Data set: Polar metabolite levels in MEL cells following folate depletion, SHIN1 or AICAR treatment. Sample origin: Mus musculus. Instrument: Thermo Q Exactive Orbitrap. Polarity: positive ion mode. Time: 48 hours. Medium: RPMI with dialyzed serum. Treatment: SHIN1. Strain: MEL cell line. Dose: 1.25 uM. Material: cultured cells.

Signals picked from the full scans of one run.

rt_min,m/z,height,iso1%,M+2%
10.02,306.083,4.6e5,18,-
10.02,365.105,3.7e5,26,-
10.02,371.119,3.6e5,-,-
10.05,166.063,8.2e5,-,-
10.05,184.142,4.7e5,-,-
10.05,339.120,4.4e5,9,-
10.05,219.098,3.5e5,-,-
10.05,360.150,3.1e5,9,-
10.09,166.077,7.2e5,-,-
10.09,324.093,5.7e5,19,-
10.09,165.088,5.3e5,-,-
10.09,450.118,4.6e5,28,-
10.09,192.068,3.9e5,-,-
10.09,240.108,3.5e5,-,-
10.09,228.090,3.0e5,-,-
10.09,210.035,3.0e5,-,-
10.09,72.044,2.6e5,-,-
10.09,166.014,2.5e5,-,-
10.09,441.139,2.5e5,-,-
10.09,184.091,2.4e5,-,-
10.13,184.067,1.5e6,-,-
10.13,175.072,9.5e5,-,-
10.13,277.151,9.3e5,11,-
10.13,147.169,2.5e5,-,-
10.15,270.045,1.2e6,-,-
10.15,417.048,2.9e5,-,-
10.15,287.159,2.8e5,-,-
10.17,361.052,9.8e5,10,-
10.17,166.064,9.4e5,-,-
10.17,310.113,8.2e5,12,2
10.17,175.024,4.2e5,-,-
10.17,166.128,3.3e5,-,-
10.17,269.049,3.1e5,-,-
10.17,378.072,2.6e5,-,-
10.17,450.019,2.5e5,7,-
10.17,249.064,2.4e5,-,-
10.17,348.070,2.3e5,-,-
10.17,247.048,2.2e5,-,-
10.21,167.068,5.7e5,-,-
10.21,215.016,5.1e5,-,-
10.21,377.159,4.1e5,6,-
10.21,574.145,2.9e5,-,-
10.23,396.107,2.5e5,10,-
10.25,261.570,1.6e6,22,-
10.25,522.135,1.2e6,22,-
10.25,773.153,8.7e5,28,-
10.25,315.059,6.0e5,19,-
10.25,112.051,4.6e5,-,-
10.25,166.083,2.5e5,-,-
10.28,138.055,2.0e6,-,-
10.28,615.155,1.5e6,23,-
10.28,630.072,1.3e6,23,-
10.28,205.082,1.0e6,10,-
10.28,422.036,9.2e5,11,2
10.28,405.010,8.8e5,-,-
10.28,625.116,8.8e5,22,-
10.28,168.066,5.3e5,-,-
10.28,129.066,4.1e5,-,-
10.28,292.103,3.1e5,-,-
10.28,249.108,3.1e5,-,-
10.28,126.055,2.8e5,-,-
10.28,323.109,2.6e5,-,-
10.28,441.163,2.4e5,-,-
10.28,760.585,2.2e5,-,-
10.30,274.092,4.2e5,4,-
10.32,324.059,1.4e6,11,-
10.32,123.041,1.0e6,-,-
10.32,144.066,6.8e5,-,-
10.32,217.082,4.5e5,-,-
10.32,164.128,4.2e5,-,-
10.32,205.046,3.8e5,-,-
10.32,111.055,3.3e5,-,-
10.32,148.080,3.0e5,-,-
10.32,224.077,3.0e5,-,-
10.32,652.053,2.8e5,-,-
10.32,336.093,2.5e5,-,-
10.32,187.080,2.3e5,-,-
10.32,332.157,2.2e5,-,-
10.36,302.087,4.5e5,11,-
10.36,233.066,4.2e5,-,-
10.36,231.061,4.1e5,-,-
10.36,282.035,3.2e5,-,-
10.36,236.077,2.3e5,-,-
10.38,276.119,9.0e5,13,5
10.38,356.130,2.7e5,7,-
10.40,177.051,7.6e5,-,-
10.40,201.051,5.5e5,-,-
10.40,215.067,3.2e5,-,-
10.44,191.067,1.8e6,-,-
10.44,216.051,4.0e5,-,-
10.44,307.161,3.8e5,5,-
10.44,338.120,2.9e5,-,-
10.44,164.067,2.9e5,-,-
10.48,241.031,1.4e6,-,-
10.48,213.048,7.9e5,-,-
10.48,155.045,5.3e5,-,-
10.48,271.027,3.6e5,-,-
10.48,192.087,2.6e5,-,-
10.48,169.134,2.2e5,-,-
10.51,234.077,9.0e5,-,-
